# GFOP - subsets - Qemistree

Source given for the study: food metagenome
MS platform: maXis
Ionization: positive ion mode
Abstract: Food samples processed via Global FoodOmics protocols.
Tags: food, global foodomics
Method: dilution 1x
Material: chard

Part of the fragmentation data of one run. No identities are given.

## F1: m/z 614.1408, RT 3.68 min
| m/z | rel. int. |
|---|---|
| 303.0485 | 100 |
| 455.0942 | 89 |
| 497.1020 | 67 |
| 599.1379 | 30 |
| 304.0551 | 26 |
| 387.0395 | 26 |

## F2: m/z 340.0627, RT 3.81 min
| m/z | rel. int. |
|---|---|
| 317.0660 | 100 |
| 302.0415 | 21 |
| 177.0546 | 16 |
| 318.0669 | 15 |
| 201.0072 | 11 |
| 98.9760 | 11 |
| 219.0148 | 10 |
| 158.9960 | 10 |
| 110.9759 | 7 |
| 237.0281 | 7 |
| 274.0487 | 7 |
| 145.0264 | 6 |
| 177.0072 | 6 |
| 285.0384 | 5 |

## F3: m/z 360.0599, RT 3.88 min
| m/z | rel. int. |
|---|---|
| 313.0700 | 100 |
| 314.0750 | 20 |
| 98.9767 | 17 |
| 284.0673 | 16 |
| 266.0433 | 11 |
| 254.0429 | 7 |
| 297.0742 | 7 |
| 158.9981 | 6 |
| 110.9737 | 6 |
| 116.9823 | 6 |
| 283.0613 | 6 |
| 203.0294 | 5 |
| 128.9885 | 5 |
| 177.0075 | 5 |

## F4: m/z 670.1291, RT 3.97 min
| m/z | rel. int. |
|---|---|
| 622.0282 | 100 |
| 623.0355 | 21 |
| 621.1138 | 17 |
| 629.1505 | 15 |
| 497.1070 | 14 |
| 541.0982 | 12 |
| 467.0968 | 11 |
| 587.1388 | 10 |
| 461.0871 | 10 |
| 229.0314 | 9 |
| 313.0713 | 8 |
| 519.1128 | 7 |
| 630.1520 | 6 |
| 540.0097 | 6 |

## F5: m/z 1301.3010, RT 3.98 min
| m/z | rel. int. |
|---|---|
| 651.1553 | 100 |
| 652.1562 | 29 |
| 519.1133 | 20 |
| 653.1611 | 8 |
| 313.0691 | 8 |
| 445.1111 | 4 |
| 520.1150 | 3 |
| 501.1003 | 3 |
| 607.1705 | 3 |
| 521.1122 | 2 |
| 475.1298 | 2 |
| 446.1177 | 2 |
| 565.1580 | 2 |

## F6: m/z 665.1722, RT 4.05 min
| m/z | rel. int. |
|---|---|
| 622.0289 | 100 |
| 313.0700 | 24 |
| 519.1122 | 16 |
| 623.0313 | 11 |
| 314.0741 | 9 |
| 501.1039 | 8 |
| 665.1697 | 8 |
| 295.0619 | 7 |
| 520.1132 | 6 |
| 297.0788 | 6 |
| 503.1180 | 5 |
| 457.1139 | 5 |
| 337.0702 | 4 |
| 325.1397 | 4 |

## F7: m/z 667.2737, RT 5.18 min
| m/z | rel. int. |
|---|---|
| 622.0287 | 100 |
| 623.0360 | 12 |
| 635.2484 | 10 |
| 667.2764 | 5 |
| 636.2490 | 4 |
| 540.0062 | 3 |
| 621.9406 | 3 |
| 311.1310 | 3 |
| 592.2675 | 2 |
| 512.1547 | 2 |
| 624.0419 | 2 |

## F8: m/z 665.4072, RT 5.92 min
| m/z | rel. int. |
|---|---|
| 622.0284 | 100 |
| 435.2884 | 11 |
| 623.0341 | 10 |
| 540.0123 | 5 |
| 436.2980 | 5 |
| 221.1546 | 4 |
| 665.4052 | 3 |
| 477.3023 | 2 |

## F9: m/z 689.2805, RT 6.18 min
| m/z | rel. int. |
|---|---|
| 689.2820 | 100 |
| 659.2726 | 14 |
| 658.2618 | 12 |
| 657.2598 | 9 |
| 671.2670 | 9 |
| 672.2730 | 9 |
| 660.2621 | 5 |

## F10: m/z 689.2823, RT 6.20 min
| m/z | rel. int. |
|---|---|
| 689.2812 | 100 |
| 658.2632 | 19 |
| 659.2636 | 13 |
| 671.2739 | 11 |
| 657.2589 | 8 |
| 660.2643 | 7 |
| 672.2794 | 5 |

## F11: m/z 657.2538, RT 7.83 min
| m/z | rel. int. |
|---|---|
| 597.2333 | 100 |
| 598.2396 | 48 |
| 569.2404 | 25 |
| 657.2598 | 20 |
| 570.2390 | 18 |
| 599.2359 | 17 |
| 600.2371 | 7 |
| 630.2615 | 6 |
| 629.2645 | 6 |
| 497.1782 | 5 |
| 572.2384 | 4 |
| 496.1734 | 4 |

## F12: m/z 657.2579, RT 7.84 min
| m/z | rel. int. |
|---|---|
| 597.2352 | 100 |
| 598.2358 | 55 |
| 657.2551 | 32 |
| 569.2391 | 29 |
| 599.2371 | 24 |
| 570.2448 | 10 |
| 629.2586 | 9 |
| 571.2256 | 9 |
| 600.2328 | 6 |
| 601.2584 | 5 |
| 556.2372 | 5 |
| 654.3049 | 5 |
| 497.1915 | 4 |

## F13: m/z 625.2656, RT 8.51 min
| m/z | rel. int. |
|---|---|
| 622.0287 | 100 |
| 623.0311 | 25 |
| 540.0059 | 11 |
| 477.9905 | 5 |
| 558.0190 | 4 |
| 475.9910 | 3 |
| 393.9709 | 3 |
| 455.9851 | 3 |
| 541.0071 | 2 |
| 625.2672 | 2 |
| 413.9759 | 2 |
| 331.9539 | 1 |
| 351.9579 | 1 |
| 415.9698 | 1 |

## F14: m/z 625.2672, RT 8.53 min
| m/z | rel. int. |
|---|---|
| 622.0290 | 100 |
| 623.0319 | 25 |
| 540.0074 | 11 |
| 477.9903 | 5 |
| 558.0175 | 4 |
| 393.9718 | 3 |
| 475.9927 | 3 |
| 541.0071 | 2 |
| 455.9863 | 2 |
| 413.9736 | 2 |
| 415.9734 | 1 |
| 351.9611 | 1 |

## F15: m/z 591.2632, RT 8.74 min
| m/z | rel. int. |
|---|---|
| 591.2615 | 100 |
| 531.2364 | 10 |
| 533.2579 | 7 |
| 532.2449 | 6 |
| 589.2476 | 4 |

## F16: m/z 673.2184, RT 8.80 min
| m/z | rel. int. |
|---|---|
| 561.2230 | 100 |
| 539.2429 | 38 |
| 562.2258 | 35 |
| 605.2098 | 29 |
| 540.2435 | 12 |
| 606.2216 | 8 |
| 637.2407 | 6 |
| 615.2552 | 6 |
| 595.1651 | 4 |
| 563.2339 | 4 |
| 619.2344 | 4 |
| 547.3925 | 3 |
| 618.6010 | 3 |
| 597.1529 | 3 |

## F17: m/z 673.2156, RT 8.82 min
| m/z | rel. int. |
|---|---|
| 561.2253 | 100 |
| 539.2431 | 39 |
| 562.2242 | 31 |
| 605.2170 | 27 |
| 540.2464 | 19 |
| 563.2263 | 8 |
| 595.1656 | 8 |
| 637.2357 | 6 |
| 606.2225 | 5 |
| 575.5002 | 4 |
| 541.2498 | 4 |

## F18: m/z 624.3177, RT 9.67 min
| m/z | rel. int. |
|---|---|
| 621.3089 | 100 |
| 622.3120 | 54 |
| 561.2873 | 22 |
| 562.2905 | 10 |
| 622.0281 | 4 |
| 593.2779 | 3 |
| 563.2941 | 2 |
| 461.2336 | 2 |
| 533.2560 | 2 |
| 624.3174 | 2 |
| 460.2257 | 2 |
| 594.2816 | 1 |

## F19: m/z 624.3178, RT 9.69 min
| m/z | rel. int. |
|---|---|
| 621.3085 | 100 |
| 622.3116 | 54 |
| 561.2872 | 24 |
| 562.2900 | 11 |
| 593.2781 | 4 |
| 622.0270 | 4 |
| 563.2932 | 2 |
| 461.2333 | 2 |
| 533.2560 | 2 |
| 460.2255 | 2 |
| 594.2816 | 2 |
| 624.3172 | 1 |

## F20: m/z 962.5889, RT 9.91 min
| m/z | rel. int. |
|---|---|
| 962.5893 | 100 |
| 683.3578 | 5 |
| 681.3463 | 5 |
| 684.3694 | 2 |
| 682.3467 | 2 |
| 335.2572 | 1 |

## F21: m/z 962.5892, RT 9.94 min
| m/z | rel. int. |
|---|---|
| 962.5880 | 100 |
| 683.3618 | 7 |
| 681.3478 | 7 |
| 682.3492 | 3 |
| 736.5410 | 2 |
| 684.3547 | 2 |
| 737.5409 | 1 |
| 799.5439 | 1 |
| 960.5568 | 1 |

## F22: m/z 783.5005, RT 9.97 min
| m/z | rel. int. |
|---|---|
| 783.5031 | 100 |
| 184.0736 | 48 |
| 185.0757 | 14 |
| 505.2741 | 11 |
| 519.2968 | 9 |
| 643.5284 | 7 |
| 520.2979 | 6 |
| 644.5365 | 4 |
| 687.6232 | 4 |
| 780.5406 | 3 |
| 125.0005 | 3 |
| 781.5359 | 3 |
| 506.2819 | 3 |
| 331.2622 | 2 |

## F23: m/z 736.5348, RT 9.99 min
| m/z | rel. int. |
|---|---|
| 736.5335 | 100 |
| 482.3039 | 1 |

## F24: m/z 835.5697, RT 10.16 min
| m/z | rel. int. |
|---|---|
| 335.2578 | 100 |
| 336.2613 | 22 |
| 261.2206 | 19 |
| 613.4840 | 15 |
| 595.4716 | 12 |
| 337.2708 | 10 |
| 614.4877 | 7 |
| 259.2051 | 5 |
| 596.4755 | 5 |
| 333.2423 | 4 |
| 243.2100 | 4 |
| 262.2249 | 4 |
| 121.1005 | 3 |
| 135.1156 | 3 |

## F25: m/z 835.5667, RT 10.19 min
| m/z | rel. int. |
|---|---|
| 335.2581 | 100 |
| 613.4841 | 25 |
| 336.2610 | 24 |
| 261.2210 | 23 |
| 595.4728 | 14 |
| 337.2729 | 11 |
| 614.4886 | 10 |
| 333.2427 | 9 |
| 259.2056 | 8 |
| 148.9965 | 5 |
| 709.6149 | 5 |
| 147.1166 | 5 |
| 262.2248 | 5 |
| 121.1005 | 5 |

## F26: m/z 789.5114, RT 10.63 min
| m/z | rel. int. |
|---|---|
| 789.5140 | 100 |
| 787.5303 | 18 |
| 533.2701 | 10 |
| 511.2894 | 7 |
| 613.4841 | 4 |
| 534.2731 | 2 |
| 337.2757 | 2 |
| 519.2908 | 2 |
| 614.4791 | 2 |
| 313.2734 | 1 |
| 512.2876 | 1 |
| 509.3075 | 1 |
| 261.2261 | 1 |
| 613.4338 | 1 |

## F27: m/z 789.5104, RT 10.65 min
| m/z | rel. int. |
|---|---|
| 789.5139 | 100 |
| 787.5358 | 37 |
| 511.2841 | 9 |
| 533.2725 | 9 |
| 613.4707 | 4 |
| 195.0031 | 4 |
| 184.0747 | 4 |
| 614.4546 | 4 |
| 519.2841 | 4 |
| 339.2917 | 4 |
| 509.3087 | 3 |

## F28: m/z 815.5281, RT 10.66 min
| m/z | rel. int. |
|---|---|
| 815.5275 | 100 |
| 687.6268 | 44 |
| 813.5472 | 25 |
| 688.6293 | 15 |
| 533.2814 | 9 |
| 537.3029 | 6 |
| 586.4730 | 6 |
| 812.4948 | 6 |
| 337.2709 | 5 |
| 694.6751 | 5 |
| 123.1160 | 5 |
| 425.3994 | 5 |
| 535.2898 | 4 |
| 520.3046 | 4 |

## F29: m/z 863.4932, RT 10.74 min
| m/z | rel. int. |
|---|---|
| 637.4807 | 100 |
| 638.4852 | 52 |
| 863.4971 | 23 |
| 375.2469 | 12 |
| 377.2652 | 10 |
| 603.2822 | 10 |
| 639.4875 | 9 |
| 230.9910 | 5 |
| 601.2654 | 5 |
| 190.9023 | 4 |
| 860.4597 | 4 |
| 583.2554 | 4 |

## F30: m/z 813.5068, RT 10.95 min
| m/z | rel. int. |
|---|---|
| 813.5102 | 100 |
| 557.2690 | 10 |
| 533.2712 | 10 |
| 687.6292 | 6 |
| 634.5819 | 4 |
| 688.6334 | 3 |
| 337.2751 | 2 |
| 795.5075 | 2 |
| 558.2798 | 2 |

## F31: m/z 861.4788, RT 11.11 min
| m/z | rel. int. |
|---|---|
| 861.4767 | 100 |
| 605.2368 | 5 |
| 583.2540 | 5 |
| 584.2556 | 2 |
| 606.2448 | 1 |
| 858.5981 | 1 |
| 323.1961 | 1 |
| 857.6097 | 1 |
| 859.6151 | 1 |
| 270.9878 | 1 |
| 607.2336 | 1 |

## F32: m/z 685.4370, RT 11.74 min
| m/z | rel. int. |
|---|---|
| 685.4357 | 100 |
| 683.4310 | 1 |

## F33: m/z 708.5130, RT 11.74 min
| m/z | rel. int. |
|---|---|
| 551.3293 | 100 |
| 663.4533 | 99 |
| 607.3920 | 97 |
| 495.2673 | 67 |
| 664.4555 | 53 |
| 608.3932 | 50 |
| 552.3321 | 35 |
| 496.2677 | 17 |
| 609.3967 | 10 |
| 665.4619 | 9 |
| 439.2025 | 8 |
| 553.3301 | 7 |
| 440.2084 | 4 |
| 497.2712 | 4 |

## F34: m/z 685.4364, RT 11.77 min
| m/z | rel. int. |
|---|---|
| 685.4364 | 100 |

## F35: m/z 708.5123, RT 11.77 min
| m/z | rel. int. |
|---|---|
| 607.3915 | 100 |
| 551.3288 | 97 |
| 663.4546 | 95 |
| 495.2664 | 65 |
| 664.4574 | 47 |
| 608.3948 | 44 |
| 552.3332 | 35 |
| 496.2699 | 19 |
| 439.2025 | 11 |
| 609.3987 | 10 |
| 665.4590 | 8 |
| 553.3360 | 6 |
| 497.2678 | 4 |
| 708.5065 | 3 |

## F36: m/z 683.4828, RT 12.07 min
| m/z | rel. int. |
|---|---|
| 615.4962 | 100 |
| 616.4994 | 41 |
| 617.4993 | 7 |
| 615.4195 | 5 |
| 313.2745 | 3 |
| 90.9760 | 3 |

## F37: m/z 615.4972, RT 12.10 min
| m/z | rel. int. |
|---|---|
| 615.4962 | 100 |
| 615.5812 | 9 |
| 615.4252 | 4 |

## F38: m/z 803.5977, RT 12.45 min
| m/z | rel. int. |
|---|---|
| 803.5958 | 100 |
| 187.0360 | 69 |
| 639.5482 | 67 |
| 640.5504 | 32 |
| 226.9538 | 5 |
| 641.5565 | 5 |
| 639.4602 | 4 |
| 205.0493 | 3 |

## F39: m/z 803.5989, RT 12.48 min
| m/z | rel. int. |
|---|---|
| 803.5961 | 100 |
| 639.5489 | 65 |
| 187.0361 | 46 |
| 640.5510 | 34 |
| 226.9512 | 15 |
| 158.9628 | 6 |
| 205.0464 | 5 |
| 801.5364 | 4 |
| 641.5526 | 4 |
| 216.9241 | 3 |

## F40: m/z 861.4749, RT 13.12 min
| m/z | rel. int. |
|---|---|
| 861.4764 | 100 |
| 583.2554 | 6 |
| 605.2355 | 5 |
| 584.2578 | 2 |
| 606.2452 | 2 |
| 857.6023 | 2 |
| 226.9513 | 1 |
| 858.5930 | 1 |
| 597.4927 | 1 |
| 283.0203 | 1 |
| 323.1991 | 1 |
| 216.9233 | 1 |
| 598.4763 | 1 |
| 607.2485 | 1 |

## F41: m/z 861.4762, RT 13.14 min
| m/z | rel. int. |
|---|---|
| 861.4765 | 100 |
| 583.2531 | 10 |
| 226.9512 | 6 |
| 605.2384 | 5 |
| 283.0162 | 3 |
| 216.9228 | 2 |
| 606.2440 | 2 |
| 584.2592 | 2 |
| 320.8635 | 2 |
| 270.9851 | 2 |
| 607.2582 | 1 |
| 456.8381 | 1 |
| 158.9622 | 1 |
| 858.5975 | 1 |

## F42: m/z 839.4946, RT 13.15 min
| m/z | rel. int. |
|---|---|
| 226.9509 | 100 |
| 362.9263 | 47 |
| 839.4915 | 47 |
| 613.4799 | 46 |
| 430.9131 | 30 |
| 614.4863 | 21 |
| 615.4938 | 17 |
| 294.9397 | 13 |
| 498.9012 | 12 |
| 158.9641 | 9 |
| 617.5078 | 6 |
| 375.2535 | 5 |
| 579.2821 | 5 |
| 227.9558 | 5 |
